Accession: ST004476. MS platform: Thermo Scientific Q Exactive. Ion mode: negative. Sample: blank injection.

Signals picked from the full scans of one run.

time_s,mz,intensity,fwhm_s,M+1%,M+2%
246,91.030,1.2e5,4,-,-
246,221.154,1.1e5,9,-,-
246,242.220,1.0e5,7,-,-
246,253.040,9.7e4,30,-,-
246,248.973,8.2e4,53,-,-
246,183.005,7.8e4,260,-,-
246,78.986,7.4e4,14,-,-
246,269.088,6.9e4,14,-,-
246,272.046,6.2e4,16,-,-
246,295.158,5.2e4,7,-,-
246,211.036,4.4e4,20,-,-
246,236.096,4.3e4,12,-,-
246,356.171,1.1e5,6,-,-
246,126.020,4.1e4,36,-,-
246,194.082,3.2e4,46,-,-
247,155.083,1.2e5,16,-,-
247,141.067,1.0e5,30,-,-
247,225.186,9.3e4,9,-,-
247,156.067,5.8e4,42,-,-
247,236.078,4.6e4,13,-,-
247,180.030,4.4e4,28,-,-
247,277.014,4.0e4,10,-,-
247,231.027,3.3e4,6,-,-
247,193.073,5.6e4,11,-,-
247,211.170,4.9e4,7,-,-
247,159.056,4.1e4,5,-,-
247,289.017,3.9e4,6,-,-
247,287.017,3.7e4,7,-,-
247,108.032,3.6e4,25,-,-
247,168.057,3.4e4,3,-,-
247,156.018,3.4e4,2,-,-
247,191.010,3.2e4,6,-,-
247,291.210,1.3e5,7,-,-
247,111.947,6.7e4,141,-,-
247,183.139,5.8e4,13,-,-
247,332.916,5.2e4,13,-,-
247,163.040,4.9e4,14,-,-
247,195.060,4.1e4,23,-,-
247,225.025,3.3e4,15,-,-
247,368.247,3.2e4,4,-,-
247,267.010,3.1e4,3,-,-
247,287.222,2.9e4,3,-,-
248,112.004,8.7e4,15,-,-
248,103.004,8.2e4,10,-,-
248,225.045,7.3e4,12,-,-
248,142.981,6.4e4,11,-,-
248,190.016,5.5e4,140,-,-
248,152.047,3.0e4,3,-,-
248,97.041,1.4e5,23,-,-
248,127.026,3.8e4,9,-,-
248,182.021,3.6e4,6,-,-
248,283.228,3.5e4,4,-,-
248,218.024,3.4e4,5,-,-
248,298.247,8.0e4,9,-,-
248,140.047,4.5e4,10,-,-
248,227.041,4.2e4,6,-,-
248,233.024,4.1e4,6,-,-
248,126.936,3.0e4,22,-,-
249,84.009,1.7e5,14,-,-
249,319.241,1.1e5,6,-,-
249,256.051,6.5e4,9,-,-
249,171.054,5.0e4,5,-,-
249,237.063,4.6e4,12,-,-
249,138.982,4.3e4,11,-,-
249,253.082,3.5e4,2,-,-
249,267.031,3.5e4,3,-,-
249,204.036,3.3e4,6,-,-
249,265.034,8.9e4,9,-,-
249,192.020,7.0e4,6,-,-
249,167.020,6.6e4,8,-,-
249,295.228,6.3e4,7,-,-
249,197.155,6.3e4,9,-,-
249,196.843,5.6e4,7,-,-
249,372.304,5.1e4,5,-,-
249,186.158,4.3e4,7,-,-
249,293.206,4.3e4,7,-,-
249,259.191,4.2e4,8,-,-
249,197.086,3.8e4,3,-,-
249,192.030,3.4e4,6,-,-
249,277.033,3.2e4,4,-,-
249,124.991,1.1e5,7,-,-
249,202.039,1.1e5,9,-,-
249,264.021,5.0e4,8,-,-
249,324.990,4.2e4,4,-,-
249,251.085,3.0e4,3,-,-
250,260.034,1.6e5,8,-,-
250,172.048,5.9e4,5,-,-
250,97.965,1.6e5,7,-,-
250,131.957,4.8e4,5,-,-
250,288.778,4.0e4,4,-,-
250,139.999,3.8e4,11,-,-
250,322.993,1.3e5,6,-,-
250,136.026,1.1e5,16,-,-
250,159.103,1.1e5,13,-,-
250,170.051,9.3e4,5,-,-
250,230.033,5.1e4,8,-,-
250,257.176,5.0e4,7,-,-
250,160.030,4.9e4,5,-,-
250,196.018,4.4e4,5,-,-
250,305.189,4.4e4,3,-,-
250,211.047,4.1e4,3,-,-
250,261.022,3.8e4,3,-,-
250,273.030,3.8e4,19,-,-
251,299.259,1.5e5,5,20,-
251,367.243,1.4e5,7,-,-
251,144.035,1.3e5,6,-,-
251,146.032,1.1e5,5,-,-
251,145.087,9.3e4,11,-,-
251,253.145,9.0e4,7,-,-
251,241.181,8.9e4,6,-,-
251,99.962,5.5e4,8,-,-
251,194.017,5.2e4,5,-,-
251,333.220,5.2e4,5,-,-
251,117.983,5.0e4,3,-,-
251,163.015,5.0e4,13,-,-
251,227.103,4.4e4,6,-,-
251,243.160,3.9e4,5,-,-
251,185.045,3.3e4,5,-,-
251,322.215,3.3e4,5,-,-
251,209.155,3.0e4,3,-,-
251,149.036,8.9e4,16,-,-
251,114.984,8.8e4,6,-,-
251,74.940,8.6e4,5,-,-
251,169.123,8.4e4,9,-,-
251,140.976,7.5e4,3,-,-
251,155.108,6.2e4,11,-,-
251,240.056,6.1e4,6,-,-
251,116.981,5.6e4,6,-,-
251,210.052,5.6e4,12,-,-
251,141.031,4.7e4,11,-,-
251,193.979,4.0e4,2,-,-
251,199.035,3.7e4,5,-,-
251,259.118,3.7e4,2,-,-
251,99.973,3.6e4,2,-,-
251,111.031,3.1e4,2,-,-
251,157.050,1.6e5,5,-,-
251,141.092,1.3e5,10,-,-
251,116.004,1.1e5,5,-,-
251,173.118,7.0e4,12,-,-
251,118.001,7.0e4,6,-,-
251,311.223,6.6e4,6,-,-
251,283.191,6.5e4,5,-,-
251,271.158,5.6e4,2,-,-
251,195.976,4.8e4,3,-,-
251,229.181,4.6e4,5,-,-
251,231.160,4.0e4,5,-,-
251,119.980,3.6e4,3,-,-
251,335.236,3.5e4,2,-,-
251,325.166,3.4e4,2,-,-
252,199.134,1.6e5,5,-,-
252,213.150,1.6e5,5,-,-
252,170.082,1.5e5,3,-,-
252,142.051,1.3e5,6,-,-
252,227.165,1.3e5,6,-,-
252,84.020,1.3e5,5,-,-
252,169.062,1.1e5,5,-,-
252,245.043,1.1e5,2,-,-
252,190.970,1.1e5,2,-,-
252,108.902,1.0e5,8,-,-
252,245.103,1.0e5,3,-,-
252,185.082,9.7e4,15,-,-
252,277.007,9.1e4,2,-,-
252,238.023,9.1e4,3,-,-
252,118.970,8.8e4,8,-,-
252,283.010,8.8e4,3,-,-
252,225.008,8.6e4,4,-,-
252,201.077,8.0e4,4,-,-
252,278.995,7.4e4,2,-,-
252,151.051,6.9e4,4,-,-
252,139.015,6.7e4,16,-,-
252,192.967,6.6e4,3,-,-
252,177.040,6.1e4,4,-,-
252,187.061,6.0e4,8,-,-
252,285.207,5.4e4,5,-,-
252,201.150,5.3e4,5,-,-
252,157.062,5.3e4,18,-,-
252,279.004,4.9e4,2,-,-
252,243.196,4.8e4,5,-,-
252,227.129,4.8e4,7,-,-
252,211.097,4.6e4,5,-,-
252,231.087,4.6e4,6,-,-
252,249.018,4.6e4,7,-,-
252,229.108,4.4e4,3,-,-
252,157.025,4.2e4,3,-,-
252,213.077,4.2e4,9,-,-
252,199.061,4.1e4,5,-,-
252,169.051,3.9e4,6,-,-
252,174.964,3.5e4,5,-,-
252,285.006,3.4e4,2,-,-
252,87.973,3.4e4,2,-,-
252,185.118,1.6e5,5,-,-
252,215.165,1.3e5,4,-,-
252,128.999,1.2e5,7,-,-
252,183.102,1.0e5,6,-,-
252,323.040,8.0e4,4,-,-
252,161.036,7.7e4,5,-,-
252,215.092,7.7e4,11,-,-
252,201.113,7.5e4,5,-,-
252,149.024,6.8e4,7,-,-
252,110.899,6.6e4,9,-,-
